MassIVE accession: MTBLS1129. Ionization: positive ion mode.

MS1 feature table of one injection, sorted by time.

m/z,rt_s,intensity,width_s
215.089,46,7.5e3,2
255.945,46,5.1e3,4
203.035,47,6.3e3,4
118.121,48,6.7e3,14
151.033,48,5.4e3,12
180.539,48,6.3e3,6
213.509,49,5.2e3,6
364.063,49,1.2e4,8
210.018,49,1.1e4,6
380.993,49,1.0e4,6
151.027,49,6.2e3,2
313.051,50,2.0e4,6
203.007,50,1.4e4,3
346.018,50,1.3e4,7
347.036,50,1.2e4,6
412.984,50,6.7e3,7
181.024,50,5.8e3,4
323.545,50,5.0e3,5
171.534,50,3.0e4,6
162.530,50,2.2e4,6
192.007,50,1.3e4,6
196.985,50,1.0e4,6
412.979,50,6.9e3,7
573.099,50,6.5e3,4
279.092,50,6.1e3,10
405.056,51,9.4e3,4
280.092,51,6.4e3,10
401.049,51,1.6e4,3
283.024,51,1.2e4,6
156.980,51,7.8e3,4
464.098,51,1.1e4,3
216.017,51,6.7e3,2
198.006,51,5.0e3,3
95.049,51,3.4e4,4
121.063,51,7.8e3,4
91.053,52,3.4e4,4
118.064,52,9.8e3,3
317.998,52,7.2e3,4
266.033,52,2.6e4,4
298.044,52,7.0e3,3
218.151,54,7.8e3,8
344.057,54,9.2e3,3
360.023,54,7.0e3,6
189.520,54,6.0e3,5
203.026,55,9.9e3,2
202.038,55,7.8e3,4
331.000,55,7.1e3,3
180.516,55,5.7e3,5
132.100,55,1.7e4,3
247.048,55,1.7e4,3
173.029,55,1.5e4,3
322.075,55,8.5e3,5
205.996,55,6.2e3,4
204.978,55,5.2e3,4
86.096,55,1.8e4,3
272.956,55,1.0e4,4
240.975,55,7.6e3,2
302.154,57,6.9e3,6
218.148,57,6.7e3,16
203.033,57,6.7e3,4
176.036,58,1.4e4,4
255.942,58,5.8e3,3
170.064,59,5.3e3,6
86.096,60,3.6e4,3
432.235,60,9.9e3,3
319.152,60,9.8e3,2
300.004,60,7.6e3,4
200.077,60,7.2e3,4
268.020,60,5.4e3,2
327.052,60,1.6e4,2
347.149,60,1.3e4,3
301.144,60,1.3e4,2
234.062,60,8.3e3,4
470.186,60,6.6e3,3
334.040,60,6.4e3,5
399.112,60,6.1e3,3
673.080,61,6.0e3,5
275.090,61,5.8e3,4
429.549,61,4.9e3,4
88.951,61,3.3e4,2
77.036,61,1.8e4,2
88.021,61,1.7e4,1
220.872,61,1.2e4,2
280.092,61,1.1e4,2
101.949,61,6.0e3,40
635.139,62,2.1e4,5
385.127,62,1.2e4,6
635.134,62,2.1e4,5
267.059,62,9.2e3,2
689.052,62,6.1e3,5
194.154,62,5.9e3,2
355.072,62,2.3e4,5
298.569,62,2.0e4,6
308.584,62,1.6e4,5
275.566,62,1.5e4,2
538.126,62,1.4e4,5
307.400,62,1.1e4,3
353.015,62,8.6e3,7
412.987,62,6.3e3,9
327.556,62,5.9e3,6
130.048,63,2.4e4,5
337.042,63,1.9e4,6
346.029,63,1.1e4,7
334.045,63,9.9e3,4
339.079,63,9.1e3,4
409.083,63,7.9e3,6
338.039,63,7.5e3,6
242.562,63,7.1e3,5
328.053,63,5.2e3,7
318.069,63,2.2e4,6
394.015,63,5.8e3,5
319.069,63,8.4e3,3
290.945,63,5.9e3,8
236.073,66,2.4e4,4
189.006,66,1.4e4,3
185.023,68,5.5e3,10
218.151,69,1.1e4,7
236.070,70,2.7e4,8
276.143,70,1.4e4,5
255.942,71,8.1e3,12
158.961,71,8.0e3,27
257.975,71,7.2e3,27
185.023,72,6.0e3,5
156.040,73,7.8e3,51
154.989,73,6.8e3,160
273.951,74,1.3e4,3
290.086,74,2.9e4,5
255.942,76,8.8e3,17
348.069,77,1.7e4,6
272.933,77,5.8e3,14
218.974,77,5.1e3,12
215.092,79,8.2e3,113
236.073,79,3.0e4,6
126.989,80,5.7e3,13
112.005,80,5.6e3,67
111.009,80,5.5e3,77
185.115,80,6.1e3,9
236.070,80,3.1e4,6
158.025,81,3.0e4,69
232.927,82,6.5e3,14
110.008,82,3.3e4,77
322.054,84,1.3e4,8
229.149,85,5.6e3,2
368.051,87,1.3e4,6
154.021,87,9.9e3,6
135.030,87,2.1e4,6
429.066,87,9.4e3,6
429.606,87,7.3e3,4
153.057,88,2.1e4,6
193.002,88,1.3e4,6
337.061,88,9.0e3,6
218.151,88,5.6e3,1
559.391,88,4.0e4,4
371.050,88,2.3e4,6
119.035,88,2.2e4,6
638.112,88,1.4e4,4
269.089,88,1.4e4,2
422.103,88,1.2e4,4
222.040,88,9.3e3,5
559.577,88,6.5e3,3
621.120,88,1.2e4,4
412.076,88,1.0e4,7
370.028,88,1.0e4,6
388.039,88,7.6e3,8
216.017,88,6.2e3,5
237.986,89,9.7e3,7
229.152,89,8.5e3,4
309.043,89,7.7e3,10
369.010,89,5.7e3,6
159.027,89,2.3e4,9
482.997,89,8.7e3,7
308.046,90,1.2e4,10
290.941,90,6.9e3,3
88.951,91,3.3e4,1
362.886,91,3.0e4,2
140.999,91,2.6e4,1
77.036,91,1.8e4,2
285.098,91,1.7e4,3
100.111,91,1.5e4,1
188.916,91,1.3e4,2
350.831,91,1.2e4,2
231.907,91,1.1e4,43
259.988,91,8.6e3,3
368.841,91,8.0e3,1
255.945,92,8.2e3,4
185.023,92,6.2e3,15
160.074,93,1.1e4,4
194.156,95,5.5e3,3
195.965,96,6.2e3,3
236.070,97,2.8e4,3
185.115,98,6.2e3,3
195.960,98,5.6e3,21
126.989,98,5.2e3,10
236.073,98,2.9e4,9
165.046,100,7.9e3,23
236.070,101,2.8e4,2
273.955,101,1.4e4,40
236.073,101,3.0e4,2
220.023,102,7.9e3,23
128.019,103,2.6e4,77
162.006,103,5.6e3,25
273.951,103,1.4e4,2
218.151,103,1.2e4,22
255.945,103,8.0e3,4
160.987,104,1.8e4,25
273.955,104,1.4e4,9
290.945,104,9.6e3,48
118.122,104,1.2e4,24
79.018,104,8.9e3,51
187.056,104,7.9e3,24
203.033,105,1.0e4,23
334.025,105,6.7e3,5
232.927,105,6.1e3,3
275.073,106,9.9e3,4
293.074,106,6.7e3,4
134.117,106,1.4e4,8
123.053,106,9.1e3,2
257.979,107,8.0e3,8
350.661,108,6.2e3,3
257.975,108,7.7e3,3
126.992,109,5.0e3,3
294.046,109,7.1e3,3
417.202,109,9.6e3,2
420.105,109,7.4e3,3
246.206,110,3.3e4,3
272.933,110,5.9e3,15
167.012,111,1.1e4,23
351.667,111,5.8e3,2
370.137,111,5.7e3,2
338.049,112,1.1e4,3
334.517,112,1.1e4,2
668.028,112,8.3e3,2
346.033,112,4.0e4,2
112.050,112,3.4e4,2
542.067,112,3.3e4,2
355.037,112,3.3e4,2
327.059,112,2.9e4,2
653.112,112,2.4e4,2
136.062,112,2.3e4,2
630.085,112,2.2e4,2
278.071,112,1.2e4,2
388.010,112,1.0e4,2
397.012,112,8.0e3,2
347.046,112,5.3e3,3
518.058,113,6.2e3,3
330.061,113,5.9e3,3
324.059,113,5.2e3,2
354.031,113,2.5e4,2
294.536,113,1.4e4,2
556.003,113,9.8e3,3
335.057,113,7.5e3,2
518.051,113,6.6e3,3
550.119,113,2.5e4,2
669.105,113,2.4e4,2
588.063,113,6.8e3,2
707.048,113,5.7e3,3
363.036,113,4.9e3,2
254.161,114,8.5e3,2
738.375,114,8.3e3,2
716.390,114,9.4e3,2
210.049,114,5.3e3,3
149.060,114,3.7e4,3
369.113,114,3.2e4,2
91.054,114,2.4e4,2
119.073,114,1.8e4,2
131.049,114,1.7e4,2
267.029,114,1.6e4,3
93.069,114,1.5e4,3
204.033,114,1.2e4,3
333.990,114,1.1e4,3
302.001,114,1.1e4,3
120.868,114,1.0e4,2
572.137,114,8.7e3,1
263.071,114,6.5e3,3
391.095,114,6.5e3,2
117.056,114,6.3e3,3
102.046,114,2.6e4,2
246.206,114,2.6e4,2
77.038,114,1.5e4,2
188.068,114,1.1e4,2
621.332,114,8.4e3,2
453.067,114,5.9e3,3
447.056,115,6.5e3,3
281.113,115,5.2e3,2
306.049,115,1.3e4,2
589.139,115,1.2e4,2
439.597,115,6.2e3,2
462.101,116,1.1e4,2
362.850,116,4.9e3,2
367.148,116,2.0e4,2
306.053,116,1.8e4,2
573.143,116,1.1e4,2
314.046,116,5.2e3,2
298.114,116,1.7e4,2
440.087,116,1.2e4,1
244.165,116,5.9e3,2
587.617,117,6.4e3,2
440.970,117,8.9e3,1
441.218,117,7.0e3,2
216.194,117,8.0e3,3
240.102,118,2.2e4,2
250.093,118,4.1e4,2
574.127,118,1.6e4,2
306.543,118,8.8e3,2
347.216,118,5.6e3,2
305.085,119,2.0e4,2
310.127,119,1.3e4,3
346.967,119,6.4e3,3
265.080,119,1.8e4,2
368.972,119,1.4e4,2
408.221,119,1.2e4,2
523.227,119,1.1e4,2
328.698,119,9.1e3,2
491.293,119,6.3e3,2
328.140,119,5.6e3,4
337.811,119,4.9e3,2
368.721,119,1.7e4,2
509.220,119,1.7e4,2
487.238,119,1.5e4,2
534.215,119,1.0e4,2
295.183,119,9.1e3,2
377.142,119,7.4e3,2
295.379,119,6.7e3,2
498.227,119,6.1e3,2
506.210,119,5.3e3,2
520.220,120,5.1e3,2
269.906,120,5.2e3,1
364.873,120,1.3e4,2
218.151,120,6.3e3,4
381.701,121,9.6e3,2
272.169,121,6.1e3,3
202.013,121,5.3e3,97
316.053,121,3.6e4,1
198.938,121,1.9e4,1
188.917,121,1.7e4,2
318.875,121,1.5e4,2
231.907,121,1.3e4,4
273.951,121,1.3e4,4
416.211,121,1.3e4,3
337.200,121,8.5e3,2
216.949,121,6.1e3,2
239.966,121,6.2e3,11
126.990,121,5.7e3,10
430.227,122,7.3e3,2
218.974,122,5.6e3,15
315.680,122,2.2e4,2
446.200,122,1.6e4,1
297.804,122,1.2e4,2
352.195,122,7.6e3,2
438.213,122,6.5e3,3
387.184,122,6.3e3,1
427.437,122,5.6e3,2
329.671,122,5.1e3,3
334.647,122,5.0e3,2
348.103,122,1.8e4,2
316.177,122,1.1e4,2
407.688,122,1.0e4,2
438.738,123,6.7e3,2
358.695,124,3.5e4,2
502.249,124,8.2e3,2
377.669,124,7.0e3,2
295.128,124,2.0e4,2
177.951,125,7.9e3,6
468.745,125,6.2e3,2
118.122,125,7.1e3,21
257.975,125,6.7e3,5
126.993,125,5.0e3,3
427.141,125,3.2e4,2
405.155,125,7.6e3,2
172.309,126,1.1e4,2
302.196,126,9.6e3,2
317.999,126,6.0e3,2
396.994,126,1.3e4,2
397.248,126,1.2e4,2
331.136,126,5.8e3,2
220.117,127,1.6e4,2
481.248,127,1.0e4,2
383.024,127,7.6e3,2
317.799,127,7.5e3,2
439.179,127,6.8e3,3
195.124,127,7.8e3,2
367.707,128,6.2e3,2
334.112,128,1.0e4,2
180.088,128,5.7e3,2
384.115,128,8.6e3,2
406.203,129,1.3e4,2
283.785,129,5.1e3,2
347.850,129,3.2e4,2
307.504,129,2.3e4,2
521.268,129,2.1e4,2
424.195,129,1.3e4,2
461.251,129,1.2e4,2
247.128,129,1.0e4,2
344.685,129,1.0e4,2
460.754,129,8.7e3,3
450.260,129,8.4e3,2
230.883,129,7.8e3,2
409.170,129,7.5e3,2
424.692,129,5.9e3,3
201.123,129,5.4e3,3
